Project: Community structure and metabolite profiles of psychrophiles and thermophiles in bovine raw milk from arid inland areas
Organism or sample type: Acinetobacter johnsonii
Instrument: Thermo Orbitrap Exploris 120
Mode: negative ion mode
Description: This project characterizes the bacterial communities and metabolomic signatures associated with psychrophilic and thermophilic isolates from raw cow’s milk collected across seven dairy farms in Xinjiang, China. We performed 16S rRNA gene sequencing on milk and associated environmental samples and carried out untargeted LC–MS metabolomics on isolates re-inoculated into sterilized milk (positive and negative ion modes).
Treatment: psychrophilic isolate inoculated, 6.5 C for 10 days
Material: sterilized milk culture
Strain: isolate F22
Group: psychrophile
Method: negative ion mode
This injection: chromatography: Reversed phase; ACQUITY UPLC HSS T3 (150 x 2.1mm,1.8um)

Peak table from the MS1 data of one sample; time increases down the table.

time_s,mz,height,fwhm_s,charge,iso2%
336,125.9004,5.3e4,68,-,-
336,334.0515,2.7e4,9,-,-
336,349.0086,2.2e4,2,-,-
336,312.2270,2.1e4,5,-,-
336,740.5256,2.0e4,2,-,-
336,144.9276,1.5e4,3,-,-
336,335.0521,7.5e4,3,-,-
336,479.9648,7.3e4,3,1,-
336,181.0147,2.3e4,14,-,-
336,182.9938,2.0e4,8,-,-
336,173.9579,1.8e4,4,-,-
336,146.9223,1.6e4,2,-,-
336,542.9610,1.4e4,1,-,-
336,481.9623,1.2e5,3,1,51
336,118.9272,7.8e4,2,-,-
336,913.2021,2.8e4,7,-,-
336,600.0448,2.3e4,6,-,-
337,437.2225,1.3e5,2,1,-
337,311.2236,9.4e4,8,-,-
337,257.2129,3.0e4,4,-,-
337,517.2031,2.4e4,10,-,-
337,642.2706,2.3e4,5,-,-
337,361.0820,2.1e4,3,-,-
337,603.0726,1.4e4,3,-,-
337,406.0910,6.7e4,28,-,-
337,377.0864,3.7e4,11,-,-
337,827.1629,3.4e4,2,-,-
337,367.2134,2.9e4,3,-,-
337,183.0053,2.4e4,5,-,-
337,115.0041,1.9e4,3,-,-
337,927.0914,1.9e4,2,-,-
337,399.2759,1.8e4,3,-,-
337,303.0042,1.8e4,2,-,-
337,346.1778,3.4e4,3,-,-
337,158.0827,2.4e4,7,-,-
337,581.4359,2.1e4,4,-,-
337,382.9886,1.9e4,7,-,-
337,119.0353,1.8e4,3,-,-
337,423.0811,8.8e4,23,-,-
337,424.0779,5.0e4,12,-,-
337,355.2248,1.3e4,2,-,-
338,359.0847,1.0e5,32,-,-
338,143.0354,2.3e4,5,-,-
338,385.3080,2.3e4,2,-,-
338,450.1675,1.4e4,3,-,-
338,141.0197,1.3e4,3,-,-
338,533.1385,4.2e4,7,-,-
338,993.2099,4.0e4,2,-,-
338,318.8884,3.5e4,5,-,-
338,527.1145,2.4e4,13,-,-
338,905.5438,2.2e4,2,-,-
338,497.0994,2.0e4,5,-,-
338,805.3014,1.8e4,1,-,-
338,481.3324,1.8e4,3,-,-
338,468.1241,1.4e4,2,-,-
338,597.0460,1.4e5,43,-,-
338,599.0445,5.4e4,34,-,-
338,433.2371,4.4e4,8,-,-
338,763.1519,3.9e4,6,-,-
338,419.3026,3.5e4,4,-,-
338,890.5014,2.9e4,4,-,-
338,891.4972,2.8e4,2,-,-
338,180.0671,2.2e4,8,-,-
338,271.1206,2.0e4,4,-,-
338,182.0099,1.9e4,3,-,-
338,154.9991,1.7e4,2,-,-
338,328.1145,1.7e4,3,-,-
338,492.3434,1.6e4,2,-,-
339,350.0407,3.3e4,13,-,-
339,863.0781,2.5e4,3,-,-
339,137.9870,2.0e4,4,-,-
339,146.9663,1.9e4,4,-,-
339,312.0959,1.8e4,3,-,-
339,697.4818,1.8e4,4,-,-
339,394.0185,1.7e4,5,-,-
339,210.9322,1.7e4,3,-,-
339,196.8537,1.5e4,3,-,-
339,515.1244,2.1e4,4,-,-
339,286.9870,1.9e4,4,-,-
339,147.0302,1.8e4,2,-,-
339,258.9998,1.8e4,7,-,-
339,395.2660,1.8e4,1,-,-
339,325.1671,1.1e4,2,-,-
339,299.2236,2.6e4,11,-,-
339,407.1873,2.5e4,6,-,-
339,631.1716,2.4e4,4,-,-
339,588.4788,2.0e4,2,-,-
339,534.1400,1.7e4,3,-,-
339,381.1748,1.6e4,3,-,-
339,604.0706,1.6e4,2,-,-
339,814.4358,1.5e4,1,-,-
339,396.0620,1.4e5,23,-,-
339,340.2039,3.0e4,7,-,-
339,342.2655,2.6e4,2,-,-
339,571.3374,1.9e4,4,-,-
339,637.2873,1.8e4,6,-,-
339,603.0734,1.8e4,2,-,-
339,685.2768,1.5e4,3,-,-
339,648.4709,1.5e4,2,-,-
340,315.2549,3.7e4,3,-,-
340,429.1986,2.5e4,8,-,-
340,727.5303,2.3e4,5,-,-
340,210.0777,2.2e4,5,-,-
340,675.4968,2.0e4,2,-,-
340,669.4531,1.7e4,7,-,-
340,459.2037,1.2e5,3,1,-
340,337.1853,4.6e4,7,-,-
340,615.3552,3.2e4,4,-,-
340,977.2149,3.2e4,6,-,-
340,143.0354,2.4e4,4,-,-
340,183.0303,2.2e4,8,-,-
340,730.5783,1.9e4,9,-,-
340,355.1590,1.9e4,6,-,-
340,255.0653,1.4e4,2,-,-
340,697.3933,6.8e4,3,-,-
340,481.3320,2.2e4,3,-,-
340,142.0514,2.1e4,6,-,-
340,640.0028,2.0e4,3,-,-
340,930.6104,1.9e4,5,-,-
340,164.0357,1.9e4,2,-,-
340,155.0103,1.8e4,2,-,-
341,269.2130,1.1e5,5,1,-
341,431.2215,7.9e4,2,-,-
341,327.2549,4.0e4,13,-,-
341,304.0446,3.3e4,2,-,-
341,619.2759,2.1e4,3,-,-
341,515.2179,1.8e4,2,-,-
341,779.5665,1.8e4,5,-,-
341,453.1267,1.1e5,2,-,-
341,395.2447,7.3e4,3,-,-
341,300.2551,3.7e4,4,-,-
341,874.6703,2.9e4,8,-,-
341,329.1533,2.7e4,9,-,-
341,493.1189,2.4e4,2,-,-
341,691.5390,2.4e4,5,-,-
341,198.9889,2.3e4,2,-,-
341,517.2624,2.0e4,2,-,-
341,215.8773,2.0e4,6,-,-
341,138.9710,2.0e4,4,-,-
341,355.2241,2.0e4,4,-,-
341,145.0510,1.9e4,2,-,-
341,833.3190,6.4e4,2,1,38
341,815.3081,5.4e4,3,1,-
341,421.1885,3.4e4,2,-,-
341,301.2393,3.1e4,9,-,-
341,483.0491,2.7e4,14,-,-
341,457.2519,2.2e4,2,-,-
341,466.0293,2.1e4,1,-,-
341,403.3072,2.1e4,3,-,-
341,198.0049,1.9e4,2,-,-
341,312.0962,1.9e4,6,-,-
342,501.0706,1.1e5,3,-,-
342,491.0907,7.6e4,3,-,-
342,713.2935,4.9e4,2,1,-
342,360.2762,2.6e4,3,-,-
342,849.6504,2.1e4,9,-,-
342,405.3048,1.8e4,4,-,-
342,114.0200,1.6e4,2,-,-
342,583.0281,9.4e4,3,1,-
342,118.9272,8.2e4,7,-,-
342,503.0645,5.1e4,3,-,-
342,411.1612,4.7e4,4,-,-
342,463.3288,3.9e4,3,-,-
342,823.5838,3.1e4,7,1,-
342,686.4789,2.2e4,5,-,-
342,508.3515,2.2e4,5,-,-
342,876.5075,1.8e4,1,-,-
342,152.0357,1.6e4,4,-,-
342,580.0357,1.1e5,48,-,-
342,341.1798,4.2e4,9,-,-
342,694.9600,3.0e4,2,-,-
342,497.0993,2.4e4,3,-,-
342,614.1457,2.3e4,4,-,-
342,194.8562,2.3e4,4,-,-
342,581.0340,7.4e4,41,-,-
342,503.0562,4.7e4,24,-,-
342,554.1805,4.2e4,26,-,-
342,114.0564,3.0e4,11,-,-
342,183.0053,2.7e4,8,-,-
342,545.0794,1.9e4,3,-,-
342,370.2452,1.9e4,3,-,-
342,408.2191,1.9e4,3,-,-
342,448.0874,1.5e4,2,-,-
343,465.1040,4.1e4,3,-,-
343,690.1409,2.9e4,4,-,-
343,791.2849,2.7e4,2,-,-
343,469.2121,2.3e4,7,-,-
343,640.0022,2.3e4,2,-,-
343,515.1245,2.2e4,3,-,-
343,102.9382,1.8e4,1,-,-
343,805.3026,9.0e4,3,1,37
343,197.8086,2.0e4,2,-,-
343,466.0581,1.9e4,4,-,-
343,171.8320,1.7e5,61,-,-
343,553.1785,9.6e4,30,-,-
343,685.2777,7.3e4,2,1,26
343,299.0272,6.5e4,2,-,-
343,787.2913,5.9e4,3,1,42
343,651.3780,5.7e4,2,-,-
343,657.4615,5.1e4,3,1,-
